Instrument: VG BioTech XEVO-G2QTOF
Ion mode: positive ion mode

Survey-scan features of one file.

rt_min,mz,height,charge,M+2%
10.97,371.254,3.3e2,-,-
10.97,614.488,1.9e2,-,-
10.97,391.284,1.5e2,-,-
10.97,100.078,1.3e2,-,-
10.99,169.086,5.0e2,-,-
10.99,652.266,4.5e2,-,-
10.99,173.134,1.5e2,-,-
11.00,640.265,2.7e2,-,-
11.00,504.302,2.2e2,-,-
11.00,283.170,1.7e2,-,-
11.00,102.091,1.2e2,-,-
11.02,676.229,7.7e2,-,-
11.02,605.277,6.9e2,-,-
11.02,273.131,6.1e2,2,-
11.02,655.290,3.5e2,-,-
11.04,469.259,3.8e2,-,-
11.04,254.151,2.3e2,-,-
11.04,170.096,2.2e2,-,-
11.04,635.258,1.3e2,-,-
11.04,673.257,1.2e2,-,-
11.08,655.303,3.4e2,-,-
11.08,627.276,2.6e2,-,-
11.08,591.393,2.4e2,-,-
11.08,482.414,1.7e2,-,-
11.10,146.980,4.0e2,-,-
11.10,623.210,1.5e2,-,-
11.12,265.252,3.8e2,-,-
11.12,619.254,2.4e2,-,-
11.12,669.249,1.6e2,-,-
11.12,691.246,1.2e2,-,-
11.14,240.158,3.7e2,-,-
11.14,654.254,2.1e2,-,-
11.14,279.097,1.8e2,-,-
11.14,184.986,1.6e2,-,-
11.16,235.179,2.7e2,-,-
11.16,273.629,2.0e2,-,-
11.16,640.247,1.3e2,-,-
11.20,671.275,3.3e2,-,-
11.20,626.257,2.6e2,-,-
11.20,112.017,2.4e2,-,-
11.20,687.259,2.3e2,-,-
11.20,658.259,2.2e2,-,-
11.20,627.292,1.8e2,-,-
11.20,251.115,1.8e2,-,-
11.20,689.279,1.7e2,-,-
11.22,587.332,2.8e2,-,-
11.22,1245.555,1.8e2,-,-
11.22,198.144,1.2e2,-,-
11.24,504.307,2.5e2,-,-
11.24,587.342,1.9e2,-,-
11.24,473.320,1.3e2,-,-
11.24,140.106,1.3e2,-,-
11.24,181.120,1.2e2,-,-
11.26,609.255,4.0e2,-,-
11.26,504.293,3.8e2,-,-
11.26,254.155,2.5e2,-,-
11.26,226.179,2.0e2,-,-
11.26,354.409,1.7e2,-,-
11.26,728.347,1.7e2,-,-
11.27,169.082,1.9e2,-,-
11.27,614.369,1.4e2,-,-
11.27,334.308,1.4e2,-,-
11.29,384.343,6.6e2,-,-
11.29,130.159,4.0e2,-,-
11.29,640.277,3.3e2,-,-
11.29,102.130,2.9e2,-,-
11.29,493.385,2.2e2,-,-
11.29,207.157,1.6e2,-,-
11.29,158.112,1.6e2,-,-
11.29,236.961,1.4e2,-,-
11.33,532.336,5.7e2,1,-
11.33,202.180,4.6e2,-,-
11.33,200.163,3.3e2,-,-
11.33,587.328,3.0e2,1,-
11.33,170.091,1.6e2,-,-
11.34,171.150,3.8e2,-,-
11.34,507.221,2.4e2,1,50
11.34,469.250,2.3e2,-,-
11.34,566.146,2.2e2,-,-
11.34,526.210,2.0e2,-,-
11.34,191.963,1.7e2,-,-
11.35,422.309,4.1e2,-,-
11.35,530.319,2.0e2,-,-
11.35,202.185,2.0e2,-,-
11.38,1132.503,1.9e2,-,-
11.38,273.133,1.6e2,-,-
11.38,701.286,1.3e2,-,-
11.41,651.277,7.6e2,-,-
11.41,640.296,4.5e2,-,-
11.41,153.138,3.1e2,-,-
11.41,693.250,1.8e2,-,-
11.41,605.274,1.8e2,-,-
11.45,233.074,2.0e2,-,-
11.45,184.987,1.4e2,-,-
11.45,143.127,1.3e2,-,-
11.45,547.366,1.3e2,-,-
11.47,202.175,2.2e2,-,-
11.47,523.860,2.2e2,-,-
11.48,149.023,7.3e2,-,-
11.48,541.220,4.0e2,-,-
